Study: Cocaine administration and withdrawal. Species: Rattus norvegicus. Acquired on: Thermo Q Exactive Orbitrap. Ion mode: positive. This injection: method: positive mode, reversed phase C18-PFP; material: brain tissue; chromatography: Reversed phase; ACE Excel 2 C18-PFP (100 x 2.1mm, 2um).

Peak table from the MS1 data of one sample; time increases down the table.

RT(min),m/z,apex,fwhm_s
1.11,849.0,4.1e4,2
1.11,503.2,3.9e4,3
1.11,838.2,3.7e4,2
1.11,857.5,3.1e4,2
1.12,924.8,5.3e4,2
1.12,839.1,3.9e4,3
1.13,656.4,1.2e5,1
1.13,671.5,7.2e4,1
1.13,327.8,6.0e4,1
1.13,655.8,1.3e5,2
1.13,488.0,1.3e5,1
1.13,992.9,8.6e4,3
1.13,107.2,6.8e4,2
1.13,136.2,6.2e4,2
1.13,303.9,4.6e4,3
1.13,824.3,4.3e4,1
1.13,916.3,3.1e4,2
1.13,917.1,3.1e4,3
1.13,999.0,3.0e4,1
1.14,301.7,1.3e5,2
1.14,489.7,4.8e4,3
1.14,907.7,4.7e4,2
1.14,212.8,4.0e4,2
1.14,533.5,3.2e4,1
1.14,485.4,8.8e4,2
1.14,982.3,4.9e4,2
1.14,298.7,4.7e4,2
1.14,133.2,4.1e4,2
1.14,484.7,3.0e4,2
1.15,300.5,1.3e5,2
1.15,261.2,7.9e4,2
1.15,345.6,4.0e4,1
1.15,289.0,3.8e4,2
1.15,294.0,3.2e4,2
1.15,973.1,3.0e4,3
1.16,316.9,1.2e5,2
1.16,131.1,1.1e5,3
1.16,258.1,8.7e4,1
1.16,250.1,8.2e4,2
1.16,415.9,7.6e4,1
1.16,215.2,5.8e4,2
1.16,273.0,4.8e4,1
1.16,415.2,4.4e4,3
1.16,452.4,4.1e4,1
1.16,262.2,4.1e4,2
1.16,454.1,4.0e4,5
1.16,350.0,3.8e4,4
1.16,113.2,6.1e4,4
1.16,189.2,4.6e4,2
1.18,194.9,5.0e4,3
1.18,336.3,3.4e4,3
1.18,94.1,8.1e4,4
1.18,224.1,6.1e4,8
1.18,88.2,5.2e4,4
1.19,194.3,4.1e4,3
1.20,80.2,9.4e4,4
1.21,677.3,4.1e4,4
1.21,143.2,3.0e4,19
1.21,577.0,3.4e4,3
1.21,211.1,3.3e4,5
1.23,648.7,5.8e4,4
1.23,657.3,4.7e4,4
1.24,756.3,1.2e5,3
1.24,666.4,1.1e5,3
1.24,675.2,8.8e4,3
1.24,258.1,7.7e4,2
1.24,649.1,7.5e4,3
1.24,144.3,3.7e4,5
1.24,684.5,3.5e4,2
1.24,349.2,3.7e4,2
1.25,738.3,1.3e5,2
1.25,346.2,1.0e5,2
1.25,729.9,1.0e5,3
1.25,810.9,9.4e4,2
1.25,730.6,4.2e4,5
1.25,892.0,3.8e4,4
1.25,208.2,3.2e4,2
1.26,837.2,9.2e4,2
1.26,338.4,4.1e4,3
1.26,324.1,3.9e4,3
1.26,847.1,3.1e4,4
1.27,896.1,6.8e4,2
1.27,360.2,4.4e4,2
1.28,977.2,1.5e5,2
1.28,990.5,1.3e5,2
1.28,985.3,9.1e4,3
1.28,904.6,7.4e4,2
1.28,918.2,6.1e4,2
1.28,972.2,4.7e4,2
1.28,999.8,3.4e4,3
1.28,304.9,7.9e4,1
1.28,478.2,7.3e4,1
1.28,269.3,3.2e4,2
1.29,204.2,3.5e4,3
1.29,442.1,8.8e4,2
1.29,177.1,5.0e4,2
1.29,205.2,4.9e4,3
1.29,282.0,3.6e4,2
1.29,146.2,3.6e4,11
1.29,129.2,3.1e4,19
1.29,83.0,3.1e4,6
1.30,387.1,1.3e5,2
1.30,352.9,7.8e4,2
1.30,330.3,6.9e4,3
1.30,331.0,4.5e4,2
1.30,253.2,3.2e4,2
1.30,200.1,3.2e4,2
1.31,369.0,4.3e4,2
1.32,148.1,7.4e4,3
1.32,325.0,6.1e4,2
1.32,290.1,3.3e4,2
1.32,161.2,3.2e4,4
1.32,271.9,3.1e4,2
1.32,341.9,4.1e4,2
1.32,189.1,3.6e4,4
1.33,374.2,1.4e5,3
1.33,193.2,7.0e4,2
1.33,157.2,5.1e4,2
1.33,568.8,3.1e4,2
1.33,476.7,3.1e4,1
1.34,487.9,1.0e5,2
1.34,261.8,8.5e4,2
1.34,918.3,8.1e4,2
1.34,113.2,5.8e4,3
1.34,749.4,5.7e4,2
1.34,753.6,4.3e4,2
1.34,490.8,3.2e4,2
1.34,370.9,9.9e4,2
1.34,672.4,8.1e4,2
1.34,222.2,7.7e4,3
1.34,425.7,7.5e4,2
1.34,240.2,6.3e4,3
1.34,330.0,5.1e4,2
1.34,671.7,3.5e4,2
1.34,617.9,3.1e4,3
1.35,96.0,9.5e4,4
1.35,269.2,7.7e4,2
1.35,95.5,5.6e4,13
1.35,127.2,4.8e4,20
1.35,425.9,3.5e4,4
1.36,206.2,8.3e4,2
1.36,278.2,5.7e4,3
1.36,203.2,3.7e4,2
1.36,268.1,3.5e4,3
1.36,402.2,3.3e4,2
1.36,207.0,3.2e4,2
1.36,400.1,6.5e4,2
1.37,255.4,1.3e5,2
1.37,361.1,1.0e5,2
1.37,209.9,7.1e4,2
1.37,220.9,4.6e4,3
1.38,364.0,1.2e5,3
1.38,349.0,9.5e4,3
1.38,510.1,7.7e4,2
1.38,383.1,8.8e4,2
1.38,483.0,3.7e4,3
1.38,314.2,3.7e4,3
1.38,363.4,3.6e4,4
1.38,253.2,3.2e4,2
1.38,481.6,3.1e4,2
1.39,180.2,8.2e4,5
1.39,150.2,6.1e4,3
1.39,353.7,5.9e4,1
1.39,466.7,5.4e4,2
1.39,322.8,4.6e4,2
1.39,258.1,4.5e4,1
1.39,101.2,4.5e4,3
1.39,325.0,4.3e4,3
1.39,382.1,3.6e4,2
1.39,408.0,3.5e4,2
1.39,141.2,3.5e4,3
1.39,236.1,3.2e4,2
1.40,145.2,1.4e5,17
1.40,485.9,9.6e4,2
1.40,198.1,8.2e4,3
1.40,226.2,5.5e4,2
1.40,218.1,4.6e4,2
1.40,311.1,4.6e4,2
1.41,230.2,4.7e4,2
1.41,357.2,6.5e4,3
1.42,397.1,4.1e4,2
1.43,259.2,9.4e4,2
1.43,208.1,6.8e4,2
1.43,151.3,7.2e4,2
1.43,211.2,4.6e4,2
1.43,219.1,3.6e4,2
1.44,406.7,1.0e5,3
1.44,331.0,5.4e4,2
1.44,247.2,3.9e4,2
1.44,176.2,3.9e4,2
1.44,343.1,3.6e4,3
1.45,423.9,9.1e4,2
1.45,360.0,3.4e4,2
1.45,473.9,4.8e4,2
1.45,461.5,4.1e4,1
1.45,245.1,3.6e4,4
1.45,294.0,3.5e4,4
1.45,501.0,3.1e4,2
1.46,700.0,9.8e4,2
1.46,511.9,7.0e4,2
